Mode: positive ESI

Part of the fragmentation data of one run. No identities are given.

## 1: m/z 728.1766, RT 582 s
117.0898, 0.30 / 157.1229, 0.25 / 175.1335, 0.39
215.1441, 0.27 / 243.8260, 0.27 / 342.2227, 0.25
373.9301, 0.22 / 701.4656, 0.40 / 701.8022, 0.30
724.4958, 0.32 / 725.4911, 0.55 / 725.8268, 0.29
726.1536, 1.00 / 726.4804, 0.36

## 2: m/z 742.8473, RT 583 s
99.0794, 0.20 / 179.1142, 0.14 / 489.3158, 0.16
686.1264, 0.14 / 686.8040, 0.54 / 687.1362, 1.00
687.4711, 0.47 / 687.8002, 0.15 / 716.4940, 0.14
737.5131, 0.15 / 739.5139, 0.17 / 740.1760, 0.25
740.5024, 0.43 / 740.8256, 0.19

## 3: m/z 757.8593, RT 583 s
115.0778, 0.25 / 117.0912, 0.19 / 215.1449, 0.14
380.2523, 0.15 / 482.3162, 0.21 / 701.4752, 1.00
701.8079, 0.72 / 702.1432, 0.60 / 702.4790, 0.46
754.5125, 0.26 / 754.8406, 0.13 / 755.1646, 0.20
755.5085, 0.18 / 755.8494, 0.23

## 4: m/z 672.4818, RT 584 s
99.0815, 0.52 / 108.0859, 0.92 / 117.0909, 1.00
137.1053, 0.93 / 175.1329, 0.80 / 186.1274, 0.48
195.1472, 0.39 / 215.1479, 0.40 / 233.1745, 0.45
389.2471, 0.59 / 563.3762, 0.40 / 668.7985, 0.73
669.1315, 0.46 / 670.9375, 0.60

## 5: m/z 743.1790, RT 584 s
117.0923, 0.32 / 175.1325, 0.25 / 267.1752, 0.23
424.2798, 0.19 / 460.3018, 0.21 / 686.1347, 0.28
686.8044, 1.00 / 687.1356, 0.83 / 687.4755, 0.22
687.8073, 0.21 / 688.1437, 0.17 / 740.1635, 0.45
740.5048, 0.46 / 741.5121, 0.23

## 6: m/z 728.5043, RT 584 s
99.0799, 0.29 / 215.1441, 0.50 / 311.2047, 0.28
375.2344, 0.28 / 379.2423, 0.46 / 408.2659, 0.29
545.3831, 0.33 / 561.3631, 0.35 / 702.1611, 0.39
725.4849, 0.68 / 725.8283, 1.00 / 726.1538, 0.64
726.4888, 0.54 / 726.8113, 0.34

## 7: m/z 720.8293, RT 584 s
101.0947, 0.17 / 115.0761, 0.14 / 117.0921, 0.36
175.1350, 0.14 / 667.4539, 0.30 / 667.7939, 0.24
701.8229, 0.24 / 716.4799, 0.38 / 716.8227, 0.49
717.1593, 0.80 / 717.4887, 0.99 / 717.8295, 0.22
718.4728, 0.18 / 720.8252, 1.00

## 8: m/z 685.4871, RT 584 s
101.0941, 0.53 / 108.0857, 0.62 / 186.1230, 0.76
195.8026, 0.56 / 233.1774, 0.56 / 244.1684, 0.58
247.8292, 0.55 / 389.2502, 0.53 / 563.3795, 0.58
679.4521, 0.59 / 682.1298, 1.00 / 682.4652, 0.72
682.7944, 0.76 / 683.4600, 0.55

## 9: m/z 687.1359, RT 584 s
99.0792, 0.01 / 117.0908, 0.02 / 137.1076, 0.02
175.1309, 0.01 / 186.1241, 0.03 / 325.2191, 0.02
389.2487, 0.02 / 447.2921, 0.01 / 496.3285, 0.01
679.4681, 0.01 / 684.4692, 0.01 / 685.1444, 0.02
685.4762, 0.03 / 687.1361, 1.00

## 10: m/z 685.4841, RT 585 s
108.0847, 0.71 / 137.1045, 0.70 / 166.1295, 0.84
215.1457, 0.85 / 233.1775, 0.59 / 267.1794, 0.66
273.1924, 0.62 / 389.2491, 0.70 / 505.3370, 0.89
621.4207, 0.67 / 679.4644, 0.60 / 682.1325, 0.78
682.4591, 1.00 / 682.7987, 0.89

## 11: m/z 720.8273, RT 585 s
175.1352, 0.10 / 438.2788, 0.09 / 445.2785, 0.07
667.4487, 0.10 / 701.4847, 0.14 / 701.8265, 0.10
702.1493, 0.10 / 716.8184, 0.48 / 717.1532, 0.73
717.4861, 0.27 / 717.8214, 0.15 / 718.9736, 0.14
719.2294, 0.08 / 720.8247, 1.00

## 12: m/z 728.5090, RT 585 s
115.0775, 0.33 / 117.1017, 0.27 / 175.1342, 0.27
389.2423, 0.38 / 408.2564, 0.38 / 438.2921, 0.42
482.3071, 0.27 / 701.8066, 0.30 / 720.4947, 0.29
725.4790, 1.00 / 725.5587, 0.29 / 725.8171, 0.47
726.1494, 0.83 / 726.4930, 0.31

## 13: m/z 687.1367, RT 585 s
99.0813, 0.01 / 108.0862, 0.02 / 117.0911, 0.02
157.1223, 0.01 / 175.1309, 0.02 / 186.1269, 0.02
267.1762, 0.02 / 273.1861, 0.02 / 305.8709, 0.01
467.3116, 0.02 / 621.4156, 0.01 / 685.4332, 0.02
685.4886, 0.01 / 687.1354, 1.00

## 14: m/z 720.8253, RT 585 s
115.0765, 0.14 / 215.1477, 0.09 / 291.2171, 0.08
658.8303, 0.08 / 667.7770, 0.09 / 679.4462, 0.10
702.1381, 0.09 / 716.8220, 0.32 / 717.1562, 0.67
717.4917, 0.24 / 718.0084, 0.09 / 718.1553, 0.09
718.7092, 0.11 / 720.8231, 1.00

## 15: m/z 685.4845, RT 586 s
99.0804, 0.88 / 117.0897, 0.74 / 137.1053, 0.63
175.1324, 0.97 / 233.1763, 0.59 / 244.1656, 0.57
305.8738, 0.69 / 389.2595, 0.85 / 505.3285, 0.72
621.4183, 0.97 / 679.4688, 0.96 / 682.1331, 0.99
682.1991, 0.64 / 682.4630, 1.00

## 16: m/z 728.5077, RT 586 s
108.0815, 0.33 / 117.0893, 0.37 / 247.8303, 0.37
331.2092, 0.34 / 380.2448, 0.38 / 424.2684, 0.36
438.2911, 0.37 / 447.2836, 0.47 / 687.4717, 0.35
701.8290, 0.35 / 724.4990, 0.37 / 725.4890, 0.54
725.8188, 1.00 / 726.1506, 0.60

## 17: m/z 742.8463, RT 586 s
175.1330, 0.14 / 273.1913, 0.21 / 475.3044, 0.13
503.3210, 0.16 / 504.3194, 0.14 / 562.3727, 0.14
686.8037, 0.84 / 687.1377, 1.00 / 687.4732, 0.75
687.8036, 0.58 / 688.1506, 0.40 / 740.1608, 0.27
740.5123, 0.22 / 741.1562, 0.14

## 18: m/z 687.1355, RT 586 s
87.0434, 0.01 / 108.0854, 0.01 / 115.0750, 0.01
117.0912, 0.02 / 166.1293, 0.01 / 186.1214, 0.01
267.1764, 0.01 / 325.2197, 0.01 / 447.2942, 0.01
505.3298, 0.01 / 621.4259, 0.01 / 685.1583, 0.02
685.4596, 0.02 / 687.1353, 1.00

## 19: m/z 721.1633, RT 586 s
87.0428, 0.05 / 117.0914, 0.06 / 175.1360, 0.07
233.1737, 0.05 / 667.7926, 0.04 / 687.1723, 0.04
701.8055, 0.05 / 702.1534, 0.05 / 717.1511, 0.09
717.4882, 0.07 / 717.8205, 0.04 / 718.4878, 0.05
719.5173, 0.08 / 721.1580, 1.00

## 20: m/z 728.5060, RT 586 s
99.0844, 0.36 / 115.0774, 0.56 / 117.0889, 0.44
215.1501, 0.58 / 233.1811, 0.36 / 247.8286, 0.47
438.2837, 0.47 / 467.8133, 0.36 / 553.3659, 0.42
723.4970, 0.37 / 725.4838, 1.00 / 725.8152, 0.71
726.1510, 0.50 / 726.4916, 0.41

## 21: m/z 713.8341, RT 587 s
117.0902, 0.20 / 175.1436, 0.29 / 281.8528, 0.20
409.2658, 0.30 / 437.7715, 0.23 / 687.8022, 0.24
710.4557, 0.20 / 710.4979, 0.22 / 710.8081, 0.80
711.0016, 0.29 / 711.1487, 0.81 / 711.4707, 1.00
711.8088, 0.82 / 712.1451, 0.21

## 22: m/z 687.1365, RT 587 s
99.0796, 0.01 / 108.0859, 0.01 / 117.0913, 0.02
175.1346, 0.01 / 186.1241, 0.02 / 247.8304, 0.01
267.1784, 0.01 / 305.8715, 0.01 / 563.3790, 0.01
621.4162, 0.01 / 679.4676, 0.01 / 685.1534, 0.01
685.4723, 0.02 / 687.1355, 1.00

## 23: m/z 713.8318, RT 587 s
99.0811, 0.38 / 117.0897, 0.41 / 175.1298, 0.23
215.1454, 0.22 / 243.1502, 0.23 / 247.1581, 0.23
409.2646, 0.22 / 687.8019, 0.25 / 709.9863, 0.24
710.8094, 1.00 / 710.9783, 0.41 / 711.1482, 0.55
711.4724, 0.63 / 712.1526, 0.24

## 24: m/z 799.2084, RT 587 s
329.2243, 0.08 / 591.3755, 0.08 / 687.1343, 0.06
740.1673, 0.06 / 750.1685, 0.07 / 750.5814, 0.07
755.6970, 0.06 / 767.5193, 0.07 / 779.8602, 0.10
795.2028, 0.09 / 795.5655, 0.11 / 795.8667, 0.08
797.5471, 0.19 / 799.2021, 1.00

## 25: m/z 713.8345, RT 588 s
99.0783, 0.19 / 117.0902, 0.70 / 175.1334, 0.23
185.1230, 0.22 / 302.2075, 0.29 / 305.8766, 0.21
460.3022, 0.19 / 467.8095, 0.27 / 489.3099, 0.26
710.8082, 0.86 / 711.1430, 1.00 / 711.4745, 0.89
711.8187, 0.32 / 712.1392, 0.44

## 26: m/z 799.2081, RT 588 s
108.0943, 0.06 / 166.1270, 0.06 / 445.2804, 0.06
446.2988, 0.07 / 463.2260, 0.05 / 686.8159, 0.05
687.1456, 0.09 / 750.5080, 0.08 / 794.8660, 0.11
795.2111, 0.16 / 795.5261, 0.05 / 797.2420, 0.06
797.5552, 0.12 / 799.2056, 1.00

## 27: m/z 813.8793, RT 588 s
166.1275, 0.07 / 233.1766, 0.08 / 591.3745, 0.05
681.4418, 0.06 / 721.4959, 0.07 / 736.4955, 0.06
759.4916, 0.07 / 764.8651, 0.06 / 809.7828, 0.05
809.8922, 0.06 / 811.5308, 0.07 / 811.8948, 0.07
812.2257, 0.12 / 813.8843, 1.00

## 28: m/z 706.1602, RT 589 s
117.0901, 0.10 / 233.1737, 0.09 / 247.8312, 0.08
267.1763, 0.08 / 686.8019, 0.31 / 687.1401, 0.12
701.8065, 0.10 / 702.1412, 0.45 / 702.4819, 1.00
702.8181, 0.60 / 703.1541, 0.12 / 703.8370, 0.07
704.0042, 0.08 / 706.1496, 0.66

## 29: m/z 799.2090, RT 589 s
117.0895, 0.04 / 166.1270, 0.05 / 175.1336, 0.07
186.1264, 0.05 / 579.5182, 0.04 / 686.7975, 0.06
687.8156, 0.04 / 750.1666, 0.05 / 794.8653, 0.04
795.2164, 0.10 / 795.5432, 0.08 / 797.2198, 0.09
797.5532, 0.12 / 799.2100, 1.00

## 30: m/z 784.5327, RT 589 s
233.1750, 0.06 / 447.2891, 0.06 / 661.4441, 0.06
726.1538, 0.06 / 730.1467, 0.06 / 735.8535, 0.06
765.1913, 0.09 / 780.2153, 0.06 / 780.5287, 0.19
780.8539, 0.13 / 781.5251, 0.09 / 782.2228, 0.06
782.5312, 0.14 / 784.5316, 1.00

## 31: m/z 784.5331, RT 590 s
87.0460, 0.06 / 117.0922, 0.05 / 157.1193, 0.05
731.4875, 0.05 / 735.4932, 0.05 / 735.8334, 0.04
736.1713, 0.07 / 764.8547, 0.04 / 780.5255, 0.23
780.8630, 0.06 / 781.5641, 0.06 / 782.5427, 0.10
782.8871, 0.05 / 784.5262, 1.00

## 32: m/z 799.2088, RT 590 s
603.4057, 0.05 / 686.7878, 0.05 / 687.1299, 0.06
744.8264, 0.05 / 750.4985, 0.04 / 765.1803, 0.08
794.8645, 0.05 / 795.0124, 0.05 / 795.2049, 0.05
795.2910, 0.06 / 795.5403, 0.05 / 797.2283, 0.12
797.5524, 0.09 / 799.2062, 1.00

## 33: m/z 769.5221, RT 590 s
157.1210, 0.09 / 359.2462, 0.06 / 375.7622, 0.06
389.2593, 0.06 / 721.4850, 0.09 / 737.5018, 0.07
750.5061, 0.11 / 750.8367, 0.07 / 765.1834, 0.08
765.5201, 1.00 / 765.8478, 0.80 / 766.1826, 0.33
767.8552, 0.06 / 769.5210, 0.90

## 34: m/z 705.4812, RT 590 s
233.1739, 0.04 / 686.8064, 0.07 / 687.1241, 0.06
701.4719, 0.23 / 701.8105, 0.96 / 702.1468, 1.00
702.4789, 0.39 / 702.8199, 0.16 / 703.5027, 0.06
705.4742, 0.36

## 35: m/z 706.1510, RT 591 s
81.0329, 0.07 / 108.0864, 0.07 / 117.0899, 0.11
686.8052, 0.12 / 687.1318, 0.13 / 687.4706, 0.08
701.8042, 0.09 / 702.1505, 0.40 / 702.4809, 0.47
702.8046, 0.33 / 703.1494, 0.10 / 703.4835, 0.09
704.5066, 0.07 / 706.1456, 1.00

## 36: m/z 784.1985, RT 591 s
99.0810, 0.05 / 133.0818, 0.06 / 157.1197, 0.05
166.1275, 0.05 / 495.3253, 0.06 / 509.3384, 0.08
735.5182, 0.05 / 780.1935, 0.26 / 780.5335, 0.23
780.8533, 0.10 / 781.5296, 0.08 / 782.3339, 0.05
782.5415, 0.05 / 784.1948, 1.00

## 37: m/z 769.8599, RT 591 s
233.1726, 0.07 / 344.2482, 0.08 / 686.8454, 0.06
720.8227, 0.09 / 765.5081, 0.11 / 765.8480, 0.31
766.1871, 0.34 / 766.5457, 0.09 / 767.1736, 0.11
767.5428, 0.07 / 767.8737, 0.09 / 768.0321, 0.07
768.2017, 0.09 / 769.8614, 1.00

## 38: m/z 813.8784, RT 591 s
99.0812, 0.05 / 117.0926, 0.05 / 195.1482, 0.04
516.6783, 0.04 / 583.9170, 0.05 / 738.2115, 0.04
755.1733, 0.06 / 769.5266, 0.04 / 809.5372, 0.06
810.5308, 0.04 / 811.5626, 0.04 / 811.8883, 0.08
812.2264, 0.10 / 813.8829, 1.00

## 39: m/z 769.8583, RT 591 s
115.0737, 0.08 / 117.0897, 0.08 / 315.8820, 0.06
489.3188, 0.06 / 547.3222, 0.08 / 740.1782, 0.07
750.1757, 0.11 / 765.8535, 0.20 / 766.1933, 0.16
766.5275, 0.09 / 766.8623, 0.06 / 767.5234, 0.12
768.1917, 0.06 / 769.8604, 1.00

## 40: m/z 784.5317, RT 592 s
436.7757, 0.03 / 563.3781, 0.03 / 687.1315, 0.04
721.1514, 0.03 / 731.4969, 0.03 / 735.5198, 0.03
780.5167, 0.07 / 781.0429, 0.03 / 781.5032, 0.04
781.7465, 0.04 / 782.5375, 0.04 / 782.8732, 0.05
783.0222, 0.04 / 784.5316, 1.00

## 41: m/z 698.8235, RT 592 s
99.0793, 0.34 / 247.8298, 0.24 / 248.1616, 0.20
267.1735, 0.31 / 379.2340, 0.27 / 437.7769, 0.30
554.3662, 0.23 / 679.4567, 0.37 / 696.1334, 0.65
696.2003, 0.26 / 696.4608, 1.00 / 696.6989, 0.25
696.7983, 0.53 / 697.1381, 0.47

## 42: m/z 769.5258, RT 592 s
99.0790, 0.05 / 117.0889, 0.05 / 296.8719, 0.04
569.3760, 0.05 / 605.4508, 0.06 / 735.5120, 0.05
750.5033, 0.10 / 765.1821, 0.08 / 765.5186, 0.25
765.8575, 0.15 / 766.8552, 0.10 / 767.5080, 0.07
767.8768, 0.05 / 769.5245, 1.00

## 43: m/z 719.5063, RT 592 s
99.0783, 0.29 / 175.1317, 0.41 / 389.2460, 0.31
447.2939, 0.26 / 505.3419, 0.27 / 563.3691, 0.26
687.7982, 0.24 / 716.1491, 0.58 / 716.4828, 1.00
716.8337, 0.56 / 717.1735, 0.24 / 717.5015, 0.27
717.8429, 0.29 / 719.5057, 0.44

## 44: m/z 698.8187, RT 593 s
175.1317, 0.38 / 186.1209, 0.52 / 244.1654, 0.31
305.1975, 0.29 / 342.2231, 0.32 / 437.2780, 0.41
438.2876, 0.38 / 467.3117, 0.46 / 696.1371, 1.00
696.4651, 0.99 / 696.7186, 0.52 / 696.8066, 0.87
697.1433, 0.70 / 697.2095, 0.35

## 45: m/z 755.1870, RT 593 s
206.1406, 0.12 / 701.4791, 0.24 / 702.1561, 0.12
705.4517, 0.12 / 706.1525, 0.13 / 735.4920, 0.15
735.8355, 0.11 / 750.8317, 0.13 / 751.1729, 0.36
751.5042, 0.45 / 751.8390, 0.17 / 752.1625, 0.10
752.5309, 0.10 / 755.1785, 1.00

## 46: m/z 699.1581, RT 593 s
117.0909, 0.28 / 302.2042, 0.26 / 389.2552, 0.23
437.2814, 0.23 / 447.2958, 0.21 / 467.3101, 0.22
467.8125, 0.21 / 696.1246, 0.64 / 696.4629, 1.00
696.7220, 0.30 / 696.7973, 0.50 / 696.9542, 0.25
697.1325, 0.26 / 697.4883, 0.37

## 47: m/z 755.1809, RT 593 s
244.1682, 0.09 / 532.8853, 0.09 / 701.4823, 0.12
702.1394, 0.15 / 735.5019, 0.13 / 735.8348, 0.18
736.1614, 0.11 / 751.1808, 0.83 / 751.5190, 0.45
751.8615, 0.13 / 752.8167, 0.11 / 752.8613, 0.14
753.1833, 0.13 / 755.1809, 1.00

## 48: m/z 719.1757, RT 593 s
117.0906, 0.36 / 215.1447, 0.38 / 331.2272, 0.30
447.2944, 0.31 / 549.3570, 0.36 / 563.3795, 0.42
607.4012, 0.36 / 674.9554, 0.62 / 716.1461, 0.46
716.4915, 1.00 / 716.8132, 0.63 / 717.1574, 0.43
717.5002, 0.30 / 719.1714, 0.53

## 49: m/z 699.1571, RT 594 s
99.0794, 0.21 / 117.0897, 0.30 / 175.1345, 0.29
233.1752, 0.22 / 267.1774, 0.22 / 305.8712, 0.19
409.2682, 0.22 / 437.2787, 0.22 / 495.3214, 0.19
679.4634, 0.23 / 696.1353, 1.00 / 696.4691, 0.49
696.8007, 0.67 / 697.4702, 0.25

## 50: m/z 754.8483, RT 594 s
696.4609, 0.07 / 701.7964, 0.07 / 735.5070, 0.11
735.8392, 0.08 / 750.5018, 0.08 / 750.8411, 0.88
751.1724, 0.52 / 751.5103, 0.58 / 751.8508, 0.15
752.0383, 0.07 / 752.5190, 0.10 / 752.8482, 0.08
753.1783, 0.08 / 754.8459, 1.00

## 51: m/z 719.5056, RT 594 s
87.0449, 0.43 / 175.1321, 0.56 / 186.1262, 0.35
281.8560, 0.65 / 286.8552, 0.41 / 301.2111, 0.36
325.2275, 0.36 / 351.2233, 0.37 / 505.3419, 0.50
607.3987, 0.43 / 679.4692, 0.71 / 716.1513, 1.00
716.4854, 0.66 / 717.5043, 0.79

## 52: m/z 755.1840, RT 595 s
81.0305, 0.05 / 99.0793, 0.08 / 117.0865, 0.06
215.1419, 0.05 / 264.1831, 0.05 / 389.2333, 0.04
489.8341, 0.05 / 701.8100, 0.05 / 711.4703, 0.05
751.1783, 0.21 / 751.5121, 0.18 / 751.8427, 0.06
753.5179, 0.08 / 755.1780, 1.00

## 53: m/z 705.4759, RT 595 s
115.0738, 0.09 / 117.0896, 0.13 / 186.1246, 0.11
244.1656, 0.13 / 389.2548, 0.09 / 447.2913, 0.10
563.3834, 0.13 / 687.1384, 0.11 / 701.8022, 0.38
702.1460, 0.54 / 702.4855, 0.24 / 702.8237, 0.12
702.9916, 0.09 / 705.4767, 1.00

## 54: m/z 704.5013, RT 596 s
81.0313, 0.16 / 99.0815, 0.22 / 115.0757, 0.18
117.0894, 0.17 / 166.1292, 0.15 / 233.1774, 0.34
247.8286, 0.20 / 621.4251, 0.18 / 701.4774, 1.00
701.8107, 0.83 / 702.1440, 0.66 / 702.4850, 0.50
702.8148, 0.32 / 704.5025, 0.31

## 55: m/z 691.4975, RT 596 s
99.0795, 0.10 / 115.0736, 0.10 / 117.0919, 0.10
157.1203, 0.10 / 312.9408, 0.09 / 687.4781, 0.50
687.8023, 1.00 / 688.1417, 0.58 / 688.4768, 0.13
688.8041, 0.10 / 688.8362, 0.10 / 688.9664, 0.16
689.2117, 0.10 / 689.4793, 0.10

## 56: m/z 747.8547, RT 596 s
108.0851, 0.30 / 115.0748, 0.43 / 351.2223, 0.27
393.2611, 0.35 / 453.2942, 0.38 / 460.3045, 0.25
496.3264, 0.29 / 721.8270, 0.45 / 744.4960, 0.54
745.1701, 1.00 / 745.4484, 0.28 / 745.4962, 0.62
745.8265, 0.61 / 746.1634, 0.27

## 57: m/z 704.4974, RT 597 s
99.0795, 0.21 / 117.0907, 0.49 / 137.1055, 0.17
175.1314, 0.40 / 186.1252, 0.22 / 325.2198, 0.17
351.2303, 0.24 / 429.2883, 0.17 / 448.2987, 0.17
700.8148, 0.17 / 701.4730, 1.00 / 701.8058, 0.86
702.1494, 0.87 / 702.4823, 0.44

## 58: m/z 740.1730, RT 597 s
243.1630, 0.09 / 686.7950, 0.15 / 687.1508, 0.15
720.8167, 0.10 / 721.1523, 0.25 / 721.5010, 0.12
736.1655, 1.00 / 736.5076, 0.80 / 736.8372, 0.60
736.9706, 0.09 / 737.1603, 0.33 / 737.5240, 0.13
737.8329, 0.13 / 740.1727, 0.92

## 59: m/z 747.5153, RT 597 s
161.1208, 0.46 / 331.2273, 0.32 / 481.3106, 0.24
496.3243, 0.29 / 721.1662, 0.62 / 721.4884, 0.30
721.8264, 0.27 / 722.1859, 0.34 / 744.4839, 0.26
744.8378, 0.48 / 745.1764, 0.63 / 745.4930, 1.00
745.5562, 0.27 / 745.8345, 0.48

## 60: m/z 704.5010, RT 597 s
108.0862, 0.41 / 115.0736, 0.24 / 117.0910, 0.50
166.1311, 0.35 / 175.1358, 0.33 / 215.1456, 0.25
247.8284, 0.35 / 496.3328, 0.24 / 679.4583, 0.24
701.4768, 1.00 / 701.8137, 0.58 / 702.1423, 0.62
702.4861, 0.32 / 704.4984, 0.73

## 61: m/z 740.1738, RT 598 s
563.3751, 0.11 / 686.8030, 0.35 / 687.4645, 0.22
720.8299, 0.15 / 721.1465, 0.10 / 721.4880, 0.09
721.8333, 0.09 / 735.8375, 0.23 / 736.1703, 0.94
736.5046, 1.00 / 736.8359, 0.63 / 737.1727, 0.32
738.5055, 0.15 / 740.1691, 0.71

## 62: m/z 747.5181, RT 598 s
117.0892, 0.33 / 315.8706, 0.30 / 447.2896, 0.37
545.3693, 0.30 / 706.4844, 0.31 / 721.1537, 0.82
721.4814, 0.40 / 721.8022, 0.31 / 723.4755, 0.30
744.1922, 0.65 / 744.8386, 0.74 / 745.1633, 0.64
745.5045, 1.00 / 745.8422, 0.80

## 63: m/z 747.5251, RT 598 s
117.0918, 0.45 / 175.1351, 0.35 / 375.2381, 0.43
503.3201, 0.36 / 554.3731, 0.41 / 721.1633, 0.72
721.4828, 0.54 / 744.0200, 0.41 / 744.1514, 0.45
744.5028, 0.38 / 744.8430, 0.37 / 745.1616, 0.89
745.5109, 1.00 / 745.8220, 0.74

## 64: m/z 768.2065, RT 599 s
101.0692, 0.25 / 115.0787, 0.21 / 620.4150, 0.23
679.4597, 0.25 / 692.4771, 0.23 / 706.4888, 0.23
764.1696, 0.35 / 764.5008, 0.60 / 764.8441, 1.00
765.1850, 0.74 / 765.5143, 0.98 / 765.8424, 0.22
766.5082, 0.26 / 768.2035, 0.36

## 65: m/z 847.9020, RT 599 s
159.1149, 0.13 / 610.0848, 0.12 / 770.1838, 0.16
784.5075, 0.11 / 789.2155, 0.15 / 798.2135, 0.12
798.8802, 0.14 / 843.6136, 0.14 / 844.0962, 0.12
844.5588, 0.14 / 845.9371, 0.13 / 846.2275, 0.15
846.2791, 0.16 / 847.9061, 1.00

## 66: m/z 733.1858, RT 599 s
117.0928, 0.23 / 233.1755, 0.30 / 431.2755, 0.20
438.2845, 0.19 / 447.2952, 0.21 / 467.3079, 0.29
706.4940, 0.24 / 706.8153, 0.39 / 724.9826, 0.24
730.1558, 0.36 / 730.4918, 0.49 / 730.8336, 0.78
731.1553, 1.00 / 731.5228, 0.21

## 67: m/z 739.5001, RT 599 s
273.1866, 0.05 / 686.7971, 0.05 / 687.1353, 0.05
721.1593, 0.12 / 721.4940, 0.04 / 735.4969, 0.20
735.8351, 1.00 / 736.1707, 0.74 / 736.4973, 0.38
736.8363, 0.16 / 737.1682, 0.06 / 739.4992, 0.25

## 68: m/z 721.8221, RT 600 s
117.0863, 0.06 / 175.1283, 0.05 / 179.1147, 0.06
305.8677, 0.05 / 339.8931, 0.06 / 389.2477, 0.07
563.3812, 0.06 / 607.3986, 0.07 / 663.4412, 0.10
685.4365, 0.29 / 719.1628, 0.05 / 719.4736, 0.08
719.8609, 0.05 / 721.8246, 1.00

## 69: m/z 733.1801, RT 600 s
108.1004, 0.31 / 117.0894, 0.37 / 225.1571, 0.24
267.1768, 0.29 / 467.3054, 0.34 / 495.3285, 0.23
496.3391, 0.28 / 505.3331, 0.32 / 706.8158, 0.35
730.1528, 0.74 / 730.4864, 1.00 / 730.8278, 0.96
731.1578, 0.74 / 731.5271, 0.31

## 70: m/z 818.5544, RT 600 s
99.0781, 0.09 / 201.1241, 0.09 / 511.9877, 0.11
606.7231, 0.10 / 661.6837, 0.09 / 706.1359, 0.11
706.4850, 0.17 / 728.5202, 0.10 / 769.5198, 0.10
799.2145, 0.11 / 799.5394, 0.11 / 814.5504, 0.24
816.5561, 0.17 / 818.5540, 1.00

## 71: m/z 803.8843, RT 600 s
680.4807, 0.09 / 706.1514, 0.12 / 706.8216, 0.11
750.5122, 0.13 / 754.8509, 0.13 / 784.1938, 0.18
799.5302, 0.13 / 799.5757, 0.13 / 799.8698, 0.57
800.0723, 0.14 / 800.5382, 0.20 / 801.5157, 0.09
802.2420, 0.15 / 803.8804, 1.00

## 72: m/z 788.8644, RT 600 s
124.0884, 0.08 / 706.4755, 0.04 / 721.4931, 0.05
735.5073, 0.07 / 736.1687, 0.05 / 769.8555, 0.09
770.1758, 0.06 / 784.5353, 0.41 / 784.8668, 1.00
785.2013, 0.58 / 785.5347, 0.34 / 785.8657, 0.06
786.0599, 0.06 / 788.8645, 0.22

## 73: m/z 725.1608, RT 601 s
551.3287, 0.07 / 663.4575, 0.16 / 664.4536, 0.07
685.4373, 1.00 / 686.4417, 0.42 / 687.4443, 0.06
706.1517, 0.06 / 706.4802, 0.05 / 721.1573, 0.43
721.4926, 0.80 / 721.8264, 0.58 / 722.1608, 0.25
722.4952, 0.07 / 725.1573, 0.13

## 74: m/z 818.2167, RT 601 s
189.1272, 0.08 / 519.3250, 0.09 / 641.4628, 0.09
706.1564, 0.09 / 706.8363, 0.13 / 769.5609, 0.08
769.8574, 0.16 / 813.8835, 0.22 / 814.2213, 0.16
814.5536, 0.38 / 814.8790, 0.13 / 815.5507, 0.09
816.5751, 0.08 / 818.2167, 1.00

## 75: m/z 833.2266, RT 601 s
173.0778, 1.00 / 174.0821, 0.10 / 409.2753, 0.09
726.1860, 0.06 / 729.4981, 0.07 / 774.1906, 0.08
784.1859, 0.09 / 800.8943, 0.06 / 828.8879, 0.07
829.2475, 0.09 / 829.5869, 0.09 / 830.1516, 0.08
831.2325, 0.14 / 833.2305, 0.72

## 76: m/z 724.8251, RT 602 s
495.2642, 0.06 / 551.3290, 0.09 / 663.4556, 0.15
685.4366, 1.00 / 686.4394, 0.34 / 687.4428, 0.06
706.4901, 0.06 / 720.8264, 0.28 / 721.1588, 0.94
721.4928, 0.91 / 721.8268, 0.38 / 722.1622, 0.18
722.4976, 0.06 / 724.8275, 0.18

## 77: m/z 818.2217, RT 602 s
389.2417, 0.14 / 547.8732, 0.08 / 685.4341, 0.10
706.1574, 0.11 / 769.5170, 0.13 / 778.4085, 0.09
795.5356, 0.09 / 805.5464, 0.09 / 813.8889, 0.11
814.2116, 0.13 / 814.5561, 0.42 / 814.8878, 0.09
816.5790, 0.11 / 818.2222, 1.00

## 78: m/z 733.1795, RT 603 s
117.0910, 0.35 / 481.3198, 0.27 / 489.3079, 0.27
496.8298, 0.28 / 525.8544, 0.33 / 706.4813, 0.51
706.8176, 0.52 / 707.1711, 0.27 / 729.5016, 0.28
730.1405, 0.71 / 730.4973, 0.52 / 730.8165, 1.00
731.1592, 0.48 / 731.4990, 0.31

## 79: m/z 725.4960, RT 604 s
663.4490, 0.12 / 664.4680, 0.05 / 685.4359, 1.00
686.4402, 0.34 / 687.4441, 0.10 / 706.4918, 0.05
721.4910, 0.18 / 721.8237, 0.17 / 722.1630, 0.09
722.4945, 0.05 / 725.4925, 0.21

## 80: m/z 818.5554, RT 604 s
153.1033, 0.06 / 253.1658, 0.06 / 685.4342, 0.06
706.4852, 0.14 / 706.8036, 0.09 / 754.8450, 0.07
755.2011, 0.06 / 814.2216, 0.07 / 814.5466, 0.12
815.0739, 0.07 / 815.5707, 0.11 / 816.5578, 0.07
816.9100, 0.13 / 818.5528, 1.00

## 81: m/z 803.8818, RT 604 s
335.2351, 0.11 / 384.9326, 0.07 / 721.1536, 0.08
744.8143, 0.08 / 754.8546, 0.08 / 792.7744, 0.07
794.7100, 0.07 / 799.5412, 0.11 / 799.8686, 0.21
800.2006, 0.19 / 800.5453, 0.08 / 801.8883, 0.11
802.2300, 0.12 / 803.8851, 1.00

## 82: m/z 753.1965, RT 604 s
157.1071, 0.18 / 157.1279, 0.17 / 175.1328, 0.30
215.1498, 0.28 / 525.8525, 0.16 / 665.4572, 0.18
706.4649, 0.16 / 749.5051, 0.32 / 749.8372, 0.76
750.1752, 1.00 / 750.5063, 0.76 / 750.8438, 0.44
751.1705, 0.17 / 751.5123, 0.40

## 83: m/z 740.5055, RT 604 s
108.0843, 0.03 / 175.1300, 0.02 / 291.2183, 0.02
447.2871, 0.02 / 563.3790, 0.02 / 736.7352, 0.02
736.8262, 0.02 / 737.4941, 0.03 / 737.8425, 0.02
737.9964, 0.02 / 738.5125, 0.06 / 738.7532, 0.02
738.8381, 0.04 / 740.5062, 1.00

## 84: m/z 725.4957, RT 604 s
439.2037, 0.04 / 495.2606, 0.06 / 663.4543, 0.15
685.4371, 1.00 / 686.4388, 0.36 / 687.4320, 0.08
706.1525, 0.04 / 706.4868, 0.08 / 721.1595, 0.04
721.4987, 0.18 / 721.8258, 0.22 / 722.1648, 0.12
722.4835, 0.06 / 725.4926, 0.45

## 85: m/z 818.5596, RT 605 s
248.8329, 0.05 / 252.1745, 0.04 / 369.2408, 0.04
466.8204, 0.04 / 706.1398, 0.07 / 764.1921, 0.11
769.5202, 0.05 / 780.5170, 0.05 / 803.5470, 0.06
814.5566, 0.04 / 815.5494, 0.05 / 816.1666, 0.04
816.5714, 0.12 / 818.5540, 1.00

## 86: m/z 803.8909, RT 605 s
175.1322, 0.06 / 215.1464, 0.07 / 273.1929, 0.06
439.2683, 0.06 / 725.4905, 0.06 / 754.8430, 0.06
783.0253, 0.06 / 784.5258, 0.11 / 799.5453, 0.12
799.8754, 0.14 / 800.2116, 0.13 / 800.5274, 0.07
801.8926, 0.11 / 803.8810, 1.00

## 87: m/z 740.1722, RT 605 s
179.1184, 0.02 / 233.1790, 0.02 / 267.1731, 0.02
302.2070, 0.03 / 351.7455, 0.02 / 505.3336, 0.03
554.3761, 0.02 / 679.4662, 0.02 / 685.4486, 0.02
736.1741, 0.02 / 736.4952, 0.04 / 736.8392, 0.02
738.5276, 0.06 / 740.1717, 1.00

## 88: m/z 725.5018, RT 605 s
327.0781, 0.08 / 551.3292, 0.05 / 607.3906, 0.06
663.4580, 0.12 / 664.4689, 0.08 / 685.4366, 1.00
686.4449, 0.44 / 687.4405, 0.13 / 706.4793, 0.07
721.4945, 0.09 / 721.8278, 0.12 / 722.1536, 0.08
722.4882, 0.05 / 725.4937, 0.38

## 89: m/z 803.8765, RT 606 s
184.8793, 0.04 / 289.1079, 0.04 / 328.1579, 0.04
404.0753, 0.04 / 745.1799, 0.05 / 784.5297, 0.06
784.8422, 0.04 / 799.5433, 0.09 / 799.8712, 0.15
800.2032, 0.05 / 800.5301, 0.05 / 801.0413, 0.04
802.2286, 0.08 / 803.8779, 1.00

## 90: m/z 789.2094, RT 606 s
124.0884, 0.30 / 125.0794, 0.10 / 315.6841, 0.06
730.1542, 0.07 / 740.1697, 0.09 / 770.1888, 0.10
784.5264, 0.11 / 784.8743, 0.18 / 785.2013, 0.19
785.5303, 0.06 / 785.5460, 0.07 / 786.2256, 0.07
787.5705, 0.06 / 789.2015, 1.00

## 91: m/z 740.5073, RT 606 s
99.0793, 0.01 / 117.0905, 0.02 / 233.1737, 0.02
273.1862, 0.02 / 447.2912, 0.02 / 489.3277, 0.01
547.3608, 0.01 / 720.8191, 0.02 / 732.8416, 0.01
737.2170, 0.02 / 738.5225, 0.03 / 738.7635, 0.03
738.8579, 0.05 / 740.5070, 1.00
